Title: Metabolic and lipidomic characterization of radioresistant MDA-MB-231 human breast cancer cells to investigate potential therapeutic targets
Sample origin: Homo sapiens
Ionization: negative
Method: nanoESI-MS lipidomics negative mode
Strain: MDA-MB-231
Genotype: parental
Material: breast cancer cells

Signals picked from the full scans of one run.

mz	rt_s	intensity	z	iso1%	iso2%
749.5	63	2.6e3	-	-	-
839.6	63	2.3e3	-	-	-
759.4	63	5.3e3	-	-	-
632.0	63	3.2e3	-	-	-
777.6	63	2.6e3	-	-	-
558.6	63	5.8e3	-	-	-
1039.6	63	2.9e3	-	-	-
887.7	63	6.3e3	-	-	-
608.2	63	5.8e3	-	-	-
835.5	63	5.6e3	-	-	-
578.0	63	4.6e3	-	-	-
558.2	63	4.3e3	-	-	-
864.7	63	3.9e3	-	-	-
790.6	63	3.6e3	-	-	-
626.1	63	2.8e3	-	-	-
819.6	63	2.8e3	-	-	-
758.5	63	4.9e3	-	-	-
762.1	63	2.8e3	-	-	-
1044.0	63	2.4e3	-	-	-
761.7	63	4.6e3	-	-	-
557.2	63	4.5e3	-	-	-
774.5	63	3.2e3	-	-	-
612.9	64	4.2e3	-	-	-
580.5	64	3.6e3	-	-	-
579.1	64	3.5e3	-	-	-
1066.6	64	3.3e3	1	97	-
836.9	64	3.1e3	1	74	-
844.4	64	3.1e3	1	60	-
805.7	64	3.0e3	-	-	-
834.8	64	2.7e3	-	-	-
590.0	64	3.6e3	-	-	-
633.2	64	3.5e3	-	-	-
804.4	64	2.7e3	-	-	-
624.0	64	2.6e3	-	-	-
764.5	64	2.5e3	-	-	-
810.9	64	2.4e3	-	-	-
889.6	64	3.6e3	-	-	-
886.6	64	6.2e3	-	-	-
748.6	64	5.9e3	-	-	-
576.2	64	3.3e3	-	-	-
